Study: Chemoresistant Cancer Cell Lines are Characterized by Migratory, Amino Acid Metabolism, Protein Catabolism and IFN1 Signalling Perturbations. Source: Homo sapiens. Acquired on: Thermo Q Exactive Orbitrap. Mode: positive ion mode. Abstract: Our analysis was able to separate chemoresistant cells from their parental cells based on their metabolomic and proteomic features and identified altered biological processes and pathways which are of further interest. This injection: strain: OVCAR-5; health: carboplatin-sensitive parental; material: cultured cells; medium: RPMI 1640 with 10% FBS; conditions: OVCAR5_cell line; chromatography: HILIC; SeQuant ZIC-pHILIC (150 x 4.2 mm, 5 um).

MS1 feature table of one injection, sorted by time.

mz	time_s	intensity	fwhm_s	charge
144.9362	553	1.5e6	58	-
104.9590	553	8.1e5	58	-
328.9076	553	7.6e5	18	-
600.4051	554	7.4e5	43	-
139.0503	554	7.2e5	6	-
90.0914	554	6.9e5	22	-
349.2645	555	3.0e6	36	-
114.0500	555	1.5e6	5	-
212.8973	555	1.2e6	15	-
146.9325	555	7.1e5	31	-
114.0799	556	3.3e6	5	-
144.9666	556	2.4e6	7	-
114.0358	556	1.6e6	16	-
227.1874	556	7.9e5	25	-
483.8121	556	7.5e5	9	-
114.6842	556	6.9e5	6	-
279.1312	557	1.5e6	7	-
128.9535	557	1.0e6	40	-
269.0208	557	9.3e5	10	-
86.0713	557	8.9e5	11	-
388.9422	557	6.7e5	4	-
175.9874	558	2.8e6	9	-
114.0994	558	2.5e6	10	-
486.2924	558	1.9e6	12	-
164.9815	558	1.4e6	56	-
121.9581	558	1.3e6	44	-
331.2539	558	9.5e5	46	-
152.0219	558	6.6e5	6	-
209.1648	558	6.5e5	17	-
144.9978	559	3.0e6	24	-
309.9435	559	1.3e6	11	-
487.8089	559	1.2e6	9	-
177.9862	559	1.1e6	11	-
701.4929	559	9.7e5	29	-
351.2503	559	9.5e5	47	-
125.9536	559	6.6e5	15	-
394.8798	560	3.2e6	9	-
340.2396	560	2.1e6	6	-
485.8103	560	1.9e6	7	-
398.8762	560	1.8e6	10	-
339.1410	560	1.3e6	8	-
103.9506	560	6.1e5	55	-
136.0481	561	3.3e6	12	-
145.0039	561	3.2e6	14	-
114.0970	561	1.5e6	15	-
174.0219	562	2.6e6	17	-
158.1175	562	1.7e6	15	-
349.7664	562	1.6e6	19	-
386.9454	562	8.6e5	13	-
322.8672	562	8.1e5	6	-
226.0824	565	1.2e6	17	-
153.8596	565	5.5e5	7	-
147.0033	566	1.1e6	13	-
289.1183	566	7.7e5	21	-
242.7921	566	6.1e5	9	-
370.7526	566	6.1e5	7	-
418.2906	566	5.6e5	6	-
139.0503	567	6.5e5	7	-
192.0690	568	2.6e6	14	-
146.9605	568	2.0e6	9	-
395.2154	568	8.4e5	8	-
332.1215	568	6.7e5	20	-
235.8739	568	5.8e5	6	-
130.9665	569	2.7e6	144	-
123.9550	569	8.6e5	49	-
141.1136	570	3.0e6	69	-
250.0512	570	2.6e6	25	-
298.1144	570	2.5e6	11	-
244.8784	570	1.7e6	20	-
215.0354	570	1.4e6	25	-
295.1581	570	1.4e6	19	-
131.1624	570	1.4e6	11	-
175.1183	570	8.0e5	29	-
227.1874	570	7.9e5	15	-
246.0124	570	7.3e5	12	-
328.0963	570	7.3e5	16	-
142.0695	570	6.1e5	8	-
178.0862	570	3.5e6	16	1
244.0140	570	1.7e6	11	-
246.0430	570	1.0e6	15	-
171.1490	570	6.3e5	15	-
277.2294	570	6.0e5	8	-
332.9465	570	5.8e5	10	-
276.1441	572	1.7e6	20	-
334.9448	572	7.7e5	11	-
210.8989	573	1.4e6	85	-
146.9995	573	1.2e6	24	-
246.8764	573	8.7e5	17	-
233.8907	573	7.6e5	14	-
221.0348	573	6.3e5	11	-
445.1651	574	1.9e6	18	-
193.0947	574	7.0e5	10	-
146.9646	575	1.1e6	20	-
229.1814	575	8.6e5	49	-
150.1126	575	7.7e5	13	-
212.0677	575	7.0e5	5	-
316.1367	575	6.1e5	12	-
263.0695	576	1.2e6	16	-
131.9617	576	9.2e5	28	-
472.3765	576	8.1e5	38	-
413.2883	576	7.4e5	20	-
103.0541	577	2.3e6	5	-
210.0503	577	1.7e6	15	-
166.1094	577	1.5e6	15	-
212.0742	577	1.4e6	13	-
387.2013	577	1.1e6	13	-
212.0787	577	9.9e5	8	-
746.6049	577	8.9e5	45	-
212.1286	577	6.3e5	9	-
123.9645	578	2.6e6	87	-
331.1652	578	1.7e6	9	-
131.0491	578	1.5e6	15	-
271.0328	578	1.3e6	17	-
209.1648	578	5.9e5	17	-
147.9775	579	2.1e6	185	-
175.1103	579	1.8e6	15	-
149.0598	579	1.6e6	12	-
760.5824	579	1.5e6	14	-
167.0837	579	1.1e6	15	-
207.1132	579	9.2e5	15	-
217.0329	579	7.5e5	70	-
263.1682	579	6.3e5	19	-
118.0653	580	2.3e6	10	-
303.0709	580	2.1e6	14	-
176.1054	580	7.8e5	15	-
332.1692	580	7.7e5	11	-
190.0850	580	7.3e5	13	-
107.0492	580	6.5e5	8	-
325.0526	580	6.1e5	4	-
355.1497	580	2.7e6	10	1
153.8596	580	7.7e5	30	-
219.0018	580	6.7e5	15	-
356.2794	580	6.6e5	48	-
277.2292	580	5.6e5	7	-
91.0542	581	7.9e5	14	-
269.1243	581	7.6e5	13	-
111.0811	581	5.8e5	11	-
269.0352	582	3.3e6	13	-
188.0682	582	1.8e6	13	-
786.5983	582	1.5e6	15	-
242.8807	582	1.3e6	31	-
212.1163	582	1.1e6	40	-
151.8616	582	1.1e6	59	-
279.1589	582	6.7e5	42	-
100.1122	582	6.7e5	47	-
193.0948	582	6.3e5	14	-
145.0048	583	1.9e6	9	-
145.0300	583	1.6e6	11	-
215.0942	583	8.8e5	46	-
147.0266	583	8.7e5	78	-
166.0610	583	8.6e5	23	-
166.1140	583	8.6e5	7	-
259.0256	583	6.7e5	15	-
295.1289	586	1.6e6	12	-
269.0745	586	8.2e5	13	-
145.0010	587	2.7e6	25	-
144.1023	587	2.2e6	13	-
217.0034	587	2.0e6	14	-
212.0539	587	1.7e6	17	-
212.0742	587	1.2e6	6	-
189.0737	587	8.7e5	10	-
188.1758	587	8.3e5	7	-
171.1490	587	7.2e5	8	-
235.0805	588	1.0e6	25	-
184.1183	588	9.4e5	10	-
128.0709	588	6.5e5	51	-
600.4048	589	8.4e5	37	-
701.4939	589	7.5e5	10	-
145.0266	590	1.4e6	16	-
144.9614	590	3.3e6	13	-
146.9594	590	1.5e6	14	-
156.0769	590	1.3e6	22	-
147.0043	590	1.1e6	6	-
146.9963	590	9.7e5	8	-
333.8116	590	5.5e5	13	-
144.9357	592	1.5e6	50	-
130.0656	592	9.7e5	4	-
149.0233	592	9.4e5	50	-
167.0372	592	8.9e5	19	-
146.9337	592	7.5e5	55	-
331.2542	593	8.0e5	13	-
158.0815	595	2.2e6	13	-
144.9667	595	2.0e6	15	-
146.9648	595	7.4e5	5	-
245.1498	595	7.4e5	15	-
193.0584	595	7.2e5	13	-
236.0729	595	6.1e5	8	-
164.0377	597	2.0e6	14	-
227.1136	597	6.7e5	17	-
130.0599	598	1.7e6	17	-
209.1654	598	7.5e5	15	-
147.0297	598	6.2e5	9	-
148.0968	599	3.5e6	14	-
214.1001	599	1.7e6	54	-
176.0920	599	8.5e5	15	-
148.0606	600	1.4e6	18	-
146.0273	600	9.8e5	15	-
130.0632	600	9.5e5	6	-
131.0469	600	8.9e5	7	-
174.0138	600	7.7e5	25	-
